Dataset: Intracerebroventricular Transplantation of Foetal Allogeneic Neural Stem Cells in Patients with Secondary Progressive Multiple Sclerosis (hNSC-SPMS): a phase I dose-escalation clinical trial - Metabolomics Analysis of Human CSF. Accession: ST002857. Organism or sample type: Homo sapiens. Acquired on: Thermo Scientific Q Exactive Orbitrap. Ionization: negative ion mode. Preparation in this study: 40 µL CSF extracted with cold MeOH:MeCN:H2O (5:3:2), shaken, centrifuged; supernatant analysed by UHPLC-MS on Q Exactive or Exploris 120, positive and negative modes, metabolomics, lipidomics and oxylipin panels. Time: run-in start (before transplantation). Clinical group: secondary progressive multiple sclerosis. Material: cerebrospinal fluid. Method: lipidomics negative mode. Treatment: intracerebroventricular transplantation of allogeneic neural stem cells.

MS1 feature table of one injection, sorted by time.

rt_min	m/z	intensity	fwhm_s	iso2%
4.43	292.204	1.3e4	60	-
4.43	672.101	9.6e3	4	-
4.43	224.129	8.8e3	6	-
4.43	605.447	8.0e3	2	-
4.43	388.030	7.9e3	10	-
4.43	353.201	7.6e3	4	-
4.43	421.187	5.9e4	75	-
4.43	181.952	1.7e4	31	-
4.43	205.090	1.4e4	62	-
4.43	321.051	1.2e4	22	-
4.43	646.131	1.1e4	14	-
4.44	137.027	1.6e4	40	-
4.44	719.345	1.5e4	31	-
4.44	207.139	1.1e4	16	-
4.44	192.114	1.0e4	4	-
4.44	433.121	9.1e3	7	-
4.44	237.975	8.5e3	2	-
4.44	159.978	8.2e3	11	-
4.44	213.906	7.7e3	6	-
4.45	485.004	1.9e4	27	-
4.45	357.142	1.3e4	53	-
4.45	448.065	1.1e4	15	-
4.45	285.271	9.6e3	19	-
4.45	775.371	8.4e3	4	-
4.45	459.328	7.7e3	7	-
4.45	352.945	7.4e3	7	-
4.45	320.990	7.2e3	3	-
4.46	325.185	8.2e4	68	-
4.46	387.027	5.7e4	31	-
4.46	312.173	1.9e4	64	-
4.46	649.010	1.5e4	29	-
4.46	418.196	1.4e4	37	-
4.46	582.981	1.2e4	25	-
4.46	187.884	8.0e3	7	-
4.46	142.019	8.0e3	12	-
4.46	502.209	1.1e4	30	-
4.46	165.102	1.0e4	8	-
4.46	215.092	8.0e3	7	-
4.46	270.252	8.0e3	4	-
4.46	144.865	8.0e3	2	-
4.47	572.113	1.6e4	28	-
4.47	222.679	1.2e4	5	-
4.48	425.277	1.1e4	25	-
4.48	534.355	1.1e4	7	-
4.48	664.984	1.1e4	19	-
4.48	673.099	9.9e3	5	-
4.48	615.297	9.6e3	20	-
4.49	265.947	1.3e4	33	-
4.49	454.209	9.4e3	9	-
4.49	173.081	8.8e3	6	-
4.49	526.253	6.7e4	64	-
4.49	293.180	2.5e4	65	-
4.49	305.216	2.2e4	62	-
4.49	282.252	1.1e4	11	-
4.49	233.155	9.7e3	29	-
4.49	385.173	7.7e3	4	-
4.49	214.189	6.5e3	6	-
4.50	263.950	3.4e4	33	-
4.50	165.837	3.3e4	63	-
4.50	288.996	2.9e4	48	-
4.50	761.391	1.6e4	61	-
4.50	209.085	1.3e4	60	-
4.50	238.948	1.1e4	24	-
4.50	743.381	9.9e3	11	-
4.50	195.077	8.6e3	4	-
4.50	199.097	8.2e3	4	-
4.51	301.145	7.5e4	72	-
4.51	165.058	1.5e4	63	-
4.51	212.927	1.4e4	30	-
4.51	239.159	1.4e4	25	-
4.51	306.201	1.2e4	12	-
4.51	156.102	8.2e3	4	-
4.51	403.001	2.3e4	29	-
4.51	161.913	1.1e4	20	-
4.51	213.926	1.0e4	22	-
4.51	574.110	9.2e3	14	-
4.51	497.168	9.2e3	9	-
4.51	704.599	9.0e3	5	-
4.52	489.250	2.9e4	57	-
4.52	200.904	1.6e4	59	-
4.52	414.159	1.2e4	42	-
4.53	311.169	9.3e4	71	-
4.53	373.064	1.2e4	16	-
4.53	731.014	1.2e4	15	-
4.53	217.878	9.2e3	8	-
4.53	762.395	8.7e3	14	-
4.53	418.974	8.7e3	9	-
4.53	377.967	8.5e3	4	-
4.53	203.990	7.7e3	5	-
4.53	475.383	7.3e3	6	-
4.53	793.380	7.0e3	3	-
4.54	139.006	4.4e4	65	-
4.54	166.993	3.3e4	88	-
4.54	179.955	3.0e4	41	-
4.54	394.982	7.5e3	4	-
4.54	397.245	1.9e4	28	-
4.54	320.998	1.3e4	34	-
4.54	243.180	1.1e4	18	-
4.54	391.192	9.8e3	10	-
4.54	144.865	8.3e3	9	-
4.55	326.188	1.8e4	30	-
4.55	290.969	1.4e4	29	-
4.55	156.990	9.1e3	15	-
4.55	554.347	8.5e3	6	-
4.55	199.097	7.7e3	4	-
4.55	353.201	7.4e3	3	-
4.55	279.233	7.3e3	4	-
4.55	507.086	6.8e3	4	-
4.55	519.260	6.4e3	4	-
4.56	573.109	2.1e4	29	-
4.56	222.988	1.2e4	4	-
4.56	503.202	1.2e4	26	-
4.56	164.071	7.5e3	3	-
4.57	222.952	2.8e4	36	-
4.57	247.893	8.4e3	16	-
4.57	525.112	8.1e3	6	-
4.57	501.206	3.3e4	37	-
4.57	567.297	1.8e4	37	-
4.57	422.191	1.8e4	35	-
4.57	196.842	7.7e3	4	-
4.58	187.097	1.2e4	97	-
4.58	145.086	8.8e3	8	-
4.59	126.904	3.3e4	82	-
4.59	511.234	2.1e4	30	-
4.59	479.256	1.5e4	43	-
4.59	520.393	6.3e3	4	-
4.60	417.192	5.4e4	61	-
4.60	413.155	5.0e4	29	-
4.60	453.169	4.5e4	61	-
4.60	567.007	2.2e4	25	-
4.60	501.088	1.3e4	27	-
4.60	702.337	1.2e4	33	-
4.60	191.082	9.0e3	7	-
4.60	773.634	7.8e3	8	-
4.60	270.252	7.6e3	6	-
4.60	167.019	7.4e3	4	-
4.60	257.176	7.2e3	4	-
4.60	279.164	1.0e4	28	-
4.60	126.055	8.5e3	7	-
4.60	208.109	7.6e3	3	-
4.60	171.066	7.4e3	4	-
4.61	289.032	1.1e4	33	-
4.61	159.978	1.1e4	17	-
4.61	359.150	9.6e3	8	-
4.61	388.177	9.2e3	7	-
4.61	720.347	8.6e3	6	-
4.62	438.177	1.6e4	31	-
4.62	803.438	9.0e3	11	-
4.63	275.045	1.2e4	81	-
4.63	298.157	8.0e3	3	-
4.63	585.286	7.4e3	4	-
4.63	353.201	7.0e3	4	-
4.63	225.926	6.3e4	64	-
4.63	299.259	1.6e4	70	-
4.63	340.204	1.0e4	4	-
4.64	477.214	3.9e4	61	-
4.64	222.989	1.5e4	4	-
4.64	177.103	9.8e3	9	-
4.64	215.129	8.6e3	4	-
4.64	142.050	8.3e3	5	-
4.64	193.854	7.6e3	8	-
4.64	495.216	6.6e3	4	-
4.65	227.108	4.9e4	74	-
4.65	176.960	9.0e3	13	-
4.65	285.114	7.9e3	4	-
4.65	469.030	3.8e4	25	-
4.65	715.039	1.2e4	10	-
4.65	227.973	1.1e4	21	-
4.65	159.102	9.4e3	8	-
4.65	731.013	8.3e3	5	-
4.67	701.334	2.0e4	63	-
4.67	152.936	1.3e4	36	-
4.67	195.969	1.0e4	37	-
4.67	793.382	9.9e3	2	-
4.68	156.990	8.9e3	9	-
4.68	195.933	3.1e4	65	-
4.69	337.945	8.7e3	4	-
4.69	229.144	8.6e3	5	-
4.70	192.958	1.1e5	32	-
4.70	204.000	8.2e4	30	16
4.70	334.970	3.6e4	4	-
4.70	194.955	3.0e4	31	-
4.70	190.859	2.2e4	28	-
4.70	205.961	2.2e4	30	-
4.70	377.967	1.9e4	3	-
4.70	279.040	1.7e4	11	-
4.70	320.955	1.5e4	10	-
4.70	192.994	1.5e4	55	-
4.70	350.948	1.5e4	12	-
4.70	336.968	1.5e4	30	-
4.70	220.014	1.4e4	80	-
4.70	178.942	1.4e4	56	-
4.70	330.984	1.3e4	3	-
4.70	347.974	1.2e4	27	-
4.70	188.971	1.2e4	11	-
4.70	199.046	9.0e3	3	-
4.71	219.977	1.1e5	29	-
4.71	374.993	1.1e5	3	46
4.71	176.980	8.9e4	32	42
4.71	345.000	6.6e4	3	-
